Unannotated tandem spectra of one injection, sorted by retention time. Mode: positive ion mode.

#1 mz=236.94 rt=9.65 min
x = [53.52,86.20,102.59,132.90,132.95,133.91,138.96,139.96,140.95,144.92,149.91,150.91,152.95,165.90,168.93,169.92,174.93,177.92,178.92,181.90,183.91,185.93,186.94,188.93,193.14,194.95,197.14,198.93,198.95,200.93,216.93,216.94,218.93,219.93,234.96,236.93];
height = [48.9,63.0,34.8,83.7,46.7,39.1,40.2,68.5,67.4,35.9,41.3,34.8,48.9,100.0,42.4,42.4,57.6,60.9,40.2,34.8,58.7,43.5,47.8,37.0,33.7,40.2,41.3,57.6,52.2,51.1,37.0,45.7,62.0,47.8,35.9,52.2];

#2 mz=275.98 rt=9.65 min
x = [46.93,73.39,95.37,129.59,156.93,158.93,160.92,162.94,165.91,167.92,168.93,169.25,177.92,180.93,181.92,183.91,185.92,186.93,192.93,193.92,196.91,198.78,198.93,199.45,206.83,208.93,212.91,213.93,216.94,216.98,218.94,221.41,234.95,249.41,252.96,253.98];
height = [21.2,24.0,18.9,33.6,27.7,20.7,20.3,21.7,35.5,37.8,53.9,26.7,18.9,19.8,35.5,50.7,23.0,22.1,20.7,26.7,27.7,25.8,52.1,20.3,22.1,21.2,19.8,25.3,52.1,24.0,21.2,21.2,100.0,20.7,20.3,27.7];

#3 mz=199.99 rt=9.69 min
x = [54.72,57.65,69.55,70.84,72.13,95.09,100.94,102.00,116.54,116.97,117.00,117.93,120.95,122.95,122.98,128.95,131.97,138.96,139.95,140.96,141.96,148.47,148.96,150.92,150.96,156.97,157.06,157.96,158.97,160.97,161.96,174.59,174.98,176.98,186.94,190.93];
height = [38.7,23.2,31.0,24.5,31.0,32.3,25.8,21.9,36.8,26.4,23.9,22.6,90.3,76.8,31.6,23.2,23.2,30.3,47.1,55.5,30.3,47.8,23.2,22.6,33.5,92.9,27.7,40.6,41.9,34.2,23.2,43.2,100.0,52.2,23.2,24.5];

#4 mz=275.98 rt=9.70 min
x = [55.29,64.40,69.04,76.65,82.94,104.30,112.07,114.11,132.91,141.73,150.91,162.93,165.91,165.93,167.92,168.92,181.92,183.91,183.94,195.91,198.93,199.94,200.92,201.93,203.95,204.94,205.92,213.92,216.94,224.16,234.95,235.95,241.95,252.96,253.96,254.96];
height = [22.1,27.9,25.5,25.0,27.4,21.6,21.6,28.4,41.4,21.6,42.8,26.4,45.7,22.1,42.3,24.0,21.6,55.3,23.6,33.6,51.0,22.1,27.4,49.0,36.5,21.6,22.1,40.9,41.8,24.0,100.0,39.4,24.5,23.1,23.1,23.1];

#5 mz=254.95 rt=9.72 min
x = [68.52,69.36,70.71,81.24,87.25,96.97,112.95,114.96,135.21,148.92,156.98,160.91,165.90,167.92,168.93,172.93,176.90,177.91,178.93,180.92,181.42,181.92,183.91,183.93,185.93,198.93,201.93,202.92,203.94,204.94,216.94,228.37,234.96,235.95,236.88,252.94];
height = [28.1,29.4,23.1,23.1,35.6,25.0,24.4,22.5,28.1,33.7,27.5,30.6,39.4,26.2,29.4,23.8,31.9,28.8,30.0,25.0,31.9,40.0,25.6,24.4,24.4,77.5,23.1,28.8,31.9,28.8,100.0,29.4,47.5,38.7,31.9,23.8];

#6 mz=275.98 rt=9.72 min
x = [73.96,115.70,134.95,138.28,158.99,160.91,165.90,167.92,168.92,170.97,178.03,178.91,181.92,182.92,183.91,185.49,185.93,186.94,198.93,203.94,205.90,208.94,209.90,210.92,211.93,213.91,216.91,216.94,216.98,217.94,219.87,234.86,234.95,235.94,236.32,252.98];
height = [25.7,31.8,27.9,32.4,24.6,28.5,44.7,34.6,38.0,24.6,24.6,26.2,25.1,43.6,97.8,29.6,61.5,24.0,40.8,25.1,32.4,32.4,26.8,28.5,27.4,30.7,25.7,65.4,31.8,43.0,40.8,27.9,100.0,46.4,29.6,24.0];

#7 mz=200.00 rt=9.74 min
x = [58.17,76.86,80.68,100.14,103.91,105.74,107.96,113.97,116.94,120.95,122.95,124.94,128.34,128.96,138.63,138.96,139.95,139.97,140.96,146.97,147.41,148.14,148.98,156.96,156.97,157.00,157.96,158.97,161.91,167.92,174.98,175.98,176.98,185.92,190.04,192.98];
height = [35.4,39.7,29.8,22.0,33.3,24.1,22.7,27.0,34.0,83.7,35.4,38.3,31.9,23.4,29.1,93.6,24.1,27.0,40.4,27.0,34.7,36.9,34.0,53.9,41.1,28.4,21.3,100.0,34.0,31.9,33.3,36.2,98.6,26.2,26.2,45.4];

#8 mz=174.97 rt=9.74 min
x = [45.70,81.08,86.06,92.91,95.69,98.97,117.43,120.95,130.92,134.94,138.96,140.95,141.38,141.97,142.98,150.01,152.96,154.35,155.98,156.96,166.95,170.96,174.97];
height = [45.1,48.0,12.7,44.1,32.3,43.1,37.3,52.0,11.8,46.1,84.3,47.1,10.8,52.0,61.8,48.0,94.1,12.7,35.3,100.0,30.4,44.1,41.2];

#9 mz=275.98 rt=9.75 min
x = [49.21,60.05,72.43,128.76,128.98,138.60,140.93,143.22,149.07,158.89,158.93,160.91,165.92,166.09,168.92,168.94,168.96,170.69,178.92,180.92,183.38,183.91,185.93,198.94,199.93,200.95,212.93,215.94,216.93,216.96,218.95,231.90,234.95,235.00,235.95,253.91];
height = [16.5,19.7,16.5,16.9,17.3,17.7,18.5,18.9,17.3,17.7,18.1,22.1,20.5,18.5,30.1,17.7,20.1,17.7,39.0,21.3,16.9,71.9,22.1,68.3,17.3,16.9,23.3,17.3,54.2,16.9,22.5,20.9,100.0,20.1,18.9,21.7];

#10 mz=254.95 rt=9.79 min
x = [45.84,75.81,83.31,86.09,92.74,93.19,116.00,128.93,133.93,134.94,138.97,156.98,158.92,165.89,165.92,167.92,170.92,177.91,180.95,182.90,184.93,185.93,186.93,195.92,198.65,198.92,200.93,201.93,208.92,213.92,216.94,223.93,234.95,235.96,236.93,252.96];
height = [28.4,29.5,23.9,27.3,20.5,22.7,29.5,28.4,24.4,33.5,23.9,19.9,29.0,26.1,21.6,21.6,29.5,21.6,25.6,25.0,21.0,27.3,23.9,36.4,36.4,39.2,27.8,27.8,36.4,22.7,77.8,25.6,100.0,22.7,39.8,32.4];

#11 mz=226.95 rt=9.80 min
x = [48.10,48.53,50.94,97.97,100.93,104.95,108.94,117.60,118.95,120.95,121.95,123.08,124.09,128.96,138.97,141.96,145.95,149.91,150.92,153.22,156.43,156.98,166.93,169.91,174.98,178.43,180.95,183.44,184.98,184.99,185.93,188.45,193.96,201.95,202.99,204.44];
height = [34.2,45.0,34.2,33.3,60.0,36.7,33.3,32.5,32.5,39.2,40.0,40.8,33.3,42.5,76.7,40.8,46.7,39.2,33.3,33.3,36.7,48.3,42.5,42.5,100.0,50.0,65.0,54.2,52.5,39.2,33.3,54.2,48.3,41.7,34.2,40.8];

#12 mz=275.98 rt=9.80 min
x = [62.58,67.65,112.39,115.54,131.95,134.95,150.91,160.91,162.96,165.91,166.94,167.91,168.93,174.09,178.91,183.91,184.75,185.92,188.93,193.89,198.93,200.93,201.92,207.87,208.92,212.93,213.91,216.94,216.96,222.43,225.76,226.96,234.95,236.95,252.96,272.29];
height = [23.7,25.0,23.2,20.1,24.1,21.0,28.6,20.1,24.1,38.8,21.4,19.6,36.2,21.4,21.4,33.0,20.1,22.8,24.5,21.9,93.3,22.8,19.2,19.2,21.9,20.5,36.2,100.0,22.3,22.3,21.0,23.2,86.6,22.3,41.1,23.7];

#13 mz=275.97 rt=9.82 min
x = [74.71,78.00,96.21,114.92,115.06,127.18,132.90,146.91,148.92,151.83,165.91,168.92,168.94,176.92,179.19,180.91,182.88,182.91,183.92,185.93,196.92,198.93,199.93,200.92,208.93,213.97,216.94,216.97,217.95,218.94,233.92,234.95,235.00,235.95,252.96,261.93];
height = [19.1,18.7,20.2,18.0,19.1,15.7,30.0,23.6,16.5,16.1,19.5,21.0,17.2,15.7,20.6,18.7,16.9,17.2,47.2,16.9,16.9,100.0,24.7,17.2,17.2,24.3,66.7,21.7,37.5,31.8,19.1,87.6,18.0,25.1,44.6,19.1];

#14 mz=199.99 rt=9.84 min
x = [49.34,55.69,58.42,66.37,81.68,91.39,99.60,106.67,106.99,107.01,110.18,114.60,120.95,121.44,122.95,125.93,131.97,132.90,138.45,138.96,139.96,140.96,141.94,150.95,151.50,152.95,156.97,157.95,158.97,159.98,170.97,174.98,175.97,176.98,178.92,184.94];
height = [16.9,15.6,15.3,14.4,15.3,15.3,15.3,19.7,15.9,17.2,15.9,16.2,100.0,14.7,33.7,14.4,17.8,17.2,16.2,41.9,17.8,58.1,15.6,39.4,15.6,15.3,50.0,14.4,21.6,20.3,14.7,76.9,16.9,56.2,15.0,17.8];

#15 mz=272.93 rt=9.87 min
x = [66.67,79.04,117.11,117.76,121.45,128.90,132.90,156.89,158.93,166.99,171.41,180.92,180.95,181.92,184.94,190.42,198.93,208.92,211.13,216.94,221.95,227.40,231.44,233.90,234.95,237.92,244.94,245.00,245.92,247.41,248.83,248.93,250.95,252.95,253.00,260.91];
height = [18.9,22.2,29.2,25.4,22.7,20.5,18.9,26.5,24.3,22.7,28.1,22.2,27.0,24.3,25.4,19.5,100.0,20.5,19.5,78.9,19.5,25.4,31.9,23.8,67.6,25.4,25.4,20.5,24.9,25.4,21.1,19.5,20.5,22.7,21.1,20.0];

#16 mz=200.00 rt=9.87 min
x = [55.67,57.82,90.83,98.12,106.67,107.65,108.20,113.82,114.96,116.93,120.95,122.95,124.94,127.40,128.95,130.69,134.98,137.95,138.96,140.96,141.96,143.99,149.46,156.44,156.97,157.44,157.96,158.93,160.97,174.97,175.02,176.94,176.97,177.00,177.99,192.98];
height = [33.5,23.3,31.1,21.4,21.9,19.9,25.2,31.1,27.2,19.4,52.9,31.1,20.9,22.8,21.4,19.9,19.4,19.4,39.8,88.8,19.9,19.9,28.6,27.2,100.0,23.8,21.4,23.3,21.9,64.6,23.8,23.8,35.0,23.8,21.4,20.9];

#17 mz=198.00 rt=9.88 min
x = [50.11,51.45,52.71,53.94,58.92,63.18,68.25,68.89,70.80,79.02,94.83,96.93,99.42,118.19,120.96,122.95,134.94,136.95,137.98,138.96,139.62,141.96,156.97,157.97,158.97,159.99,168.98,171.96,174.98,175.97,176.98,177.98,178.92,191.96,194.91,194.99];
height = [19.2,23.4,20.3,18.0,17.6,19.9,19.2,21.8,18.8,21.8,20.3,18.0,19.9,25.7,99.2,53.3,35.3,19.2,18.8,85.8,19.9,20.3,69.7,30.6,43.3,20.3,19.2,18.0,57.1,28.7,100.0,23.4,21.8,21.5,31.8,18.0];

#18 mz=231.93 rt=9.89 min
x = [49.24,73.33,97.10,100.94,116.93,121.41,132.91,133.90,141.97,158.92,159.20,168.93,170.92,173.93,177.91,179.35,179.92,180.92,182.91,186.94,194.91,199.43,200.98,201.94,202.94,204.94,205.91,210.89,210.93,216.94,217.44,229.99];
height = [38.0,3.9,27.9,20.9,26.4,38.0,74.4,39.5,28.7,41.1,11.6,100.0,36.4,38.0,21.7,13.2,34.9,7.8,30.2,34.1,17.8,34.1,44.2,33.3,34.1,27.1,28.7,12.4,38.8,31.0,31.0,34.1];

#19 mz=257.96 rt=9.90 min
x = [62.00,84.39,85.04,111.92,141.86,145.07,167.90,168.92,171.92,177.41,180.92,184.99,186.92,194.91,198.93,199.94,200.92,201.94,208.92,209.91,211.91,212.93,216.93,218.95,220.90,229.40,234.92,234.95,235.95,236.93,236.96,238.95,252.96,253.72,254.96,255.93];
height = [31.5,28.8,24.7,24.7,30.8,28.8,72.6,24.0,34.3,32.2,22.6,33.6,31.5,26.0,52.7,33.6,38.4,26.7,25.3,39.0,23.3,24.7,48.6,56.8,37.0,25.3,36.3,100.0,23.3,31.5,48.6,24.7,67.1,24.0,58.2,26.0];

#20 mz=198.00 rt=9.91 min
x = [48.99,52.87,78.29,80.93,81.18,82.27,89.94,114.05,115.52,116.98,117.93,120.95,122.95,123.01,125.97,134.95,137.89,138.96,139.97,140.96,141.97,146.97,150.95,152.12,155.66,156.96,158.97,163.22,168.93,169.92,170.01,171.46,172.96,174.98,175.97,176.98];
height = [23.7,19.7,22.4,25.9,19.3,18.9,18.4,21.1,22.4,19.3,18.0,19.7,39.9,18.0,20.2,19.7,22.4,100.0,20.2,92.1,18.0,24.1,18.0,26.8,18.0,43.4,60.5,20.6,18.4,20.6,17.5,19.7,21.1,37.7,18.9,46.9];

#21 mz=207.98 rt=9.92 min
x = [62.42,96.05,97.71,118.91,118.96,120.95,125.47,127.95,128.96,137.99,138.97,143.94,146.99,156.98,158.92,158.97,160.92,163.97,168.92,169.92,172.88,174.99,177.00,184.98,185.00,185.93,186.06,186.94,194.93,203.94];
height = [40.4,51.1,35.1,46.8,46.8,34.0,16.0,35.1,48.9,42.6,42.6,42.6,36.2,63.8,60.6,47.9,53.2,54.2,35.1,33.0,40.4,100.0,25.5,33.0,61.7,39.4,14.9,43.6,45.8,30.9];

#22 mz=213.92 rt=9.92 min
x = [92.90,104.95,115.97,124.97,132.90,132.92,133.98,136.94,136.96,137.60,139.96,153.82,156.99,158.92,161.90,163.97,167.92,171.07,174.99,175.85,176.85,176.89,185.02,185.19,186.44,186.93,194.91,198.00];
height = [39.1,24.1,100.0,48.1,29.3,30.8,44.4,19.5,40.6,27.8,40.6,3.8,22.6,25.6,29.3,38.4,37.6,13.5,19.5,9.8,13.5,33.8,35.3,36.8,9.8,33.1,30.8,42.8];

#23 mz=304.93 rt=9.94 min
x = [78.63,97.31,120.61,129.07,138.19,149.11,150.32,151.82,198.27,200.89,208.93,209.87,216.89,219.84,227.88,227.91,228.89,230.38,240.91,243.76,244.43,244.94,245.89,246.89,247.88,249.89,250.90,253.12,255.89,255.92,261.25,263.91,269.91,274.91,278.42,281.91];
height = [20.8,17.0,19.8,17.5,17.0,19.3,18.4,17.0,20.3,17.0,31.6,34.9,26.4,26.0,35.8,29.2,17.9,22.2,18.9,17.5,29.7,24.1,100.0,22.2,22.6,21.7,20.8,18.9,22.6,17.5,21.7,47.6,19.8,21.2,17.9,18.9];

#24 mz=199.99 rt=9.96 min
x = [46.80,48.87,57.88,69.69,75.65,78.11,112.95,114.85,117.94,120.94,120.96,122.95,123.68,125.94,132.69,134.93,138.95,139.97,140.96,140.98,141.96,142.50,148.94,156.97,157.98,158.98,168.93,170.93,170.97,174.97,174.98,175.98,176.98,177.01,180.94,194.99];
height = [35.4,33.3,32.6,34.7,37.6,29.1,34.0,29.8,29.1,31.9,85.1,53.2,36.9,39.0,31.2,31.2,100.0,36.9,78.7,41.8,36.2,31.9,28.4,45.4,36.9,76.6,31.2,37.6,43.3,94.3,49.6,31.2,64.6,36.9,29.8,31.2];

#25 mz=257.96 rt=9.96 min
x = [49.76,55.78,69.75,117.18,154.40,158.93,160.91,162.90,168.92,172.93,176.98,182.77,196.16,196.92,198.92,199.45,199.93,200.86,200.94,204.92,206.90,208.93,211.90,212.92,215.45,216.94,217.92,218.93,220.93,226.96,230.43,234.95,235.94,236.94,252.95,254.97];
height = [50.4,33.3,53.2,40.6,51.4,51.4,49.6,40.6,34.2,48.7,40.6,52.2,48.7,37.8,65.8,44.1,35.1,33.3,82.0,36.0,36.0,52.2,36.9,43.2,60.4,81.1,49.6,54.1,37.8,48.7,50.4,95.5,40.6,100.0,70.3,54.9];

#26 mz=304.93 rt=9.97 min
x = [92.83,127.96,177.87,180.15,201.38,210.93,211.40,215.90,224.58,227.88,227.92,228.88,237.88,238.87,238.97,239.37,245.89,246.14,246.89,250.89,255.89,256.47,261.92,262.42,263.90,264.91,265.92,265.97,268.91,270.41,273.41,282.91,283.91,286.91,291.39,299.79];
height = [24.9,32.1,25.5,19.4,28.5,36.4,20.0,26.7,20.6,20.6,21.2,20.0,27.3,27.3,24.9,16.4,100.0,21.8,26.0,26.7,45.5,17.0,35.8,29.1,76.4,24.2,28.5,33.3,20.0,25.5,18.8,19.4,24.2,30.3,32.1,21.8];

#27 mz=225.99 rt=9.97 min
x = [69.13,101.95,104.96,105.68,106.96,116.97,120.95,122.97,129.55,132.90,137.43,138.97,139.96,141.95,143.93,149.91,151.93,156.98,158.97,160.44,160.94,164.94,166.92,166.96,166.98,167.92,168.93,174.99,176.99,184.98,185.78,189.97,197.97,200.95,203.95,212.91];
height = [24.2,26.4,20.2,18.0,25.3,24.2,82.6,31.5,24.2,25.3,28.1,100.0,25.9,32.0,32.6,21.9,20.2,99.4,23.6,32.0,27.5,28.7,23.0,49.4,28.1,51.1,30.9,47.8,19.1,56.7,20.2,37.1,31.5,20.2,23.6,21.9];

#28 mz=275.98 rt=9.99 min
x = [50.95,59.68,68.98,84.93,96.92,118.63,123.12,134.49,143.60,152.95,158.93,167.92,168.93,177.92,180.92,180.94,181.93,183.92,185.91,185.93,186.93,191.94,198.39,198.93,200.93,208.93,210.93,212.91,213.94,216.94,221.40,224.92,234.95,235.95,242.90,245.92];
height = [21.0,20.6,21.8,21.0,18.1,19.8,21.8,18.9,18.5,19.8,18.1,26.3,21.8,21.8,37.5,22.2,23.5,37.9,18.9,19.3,38.7,21.4,19.8,42.0,21.4,20.6,32.9,18.5,17.7,52.7,18.1,18.5,100.0,37.9,21.8,19.3];

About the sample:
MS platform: maXis
Study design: Fractions of extracts from 39 marine-derived actinomycete bacterial strains were analysed by LC-MS for natural product discovery. Solvent blanks are interspersed between samples. No experimental comparison is designed.
Run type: blank
Title: ICBG Stuffs Upload
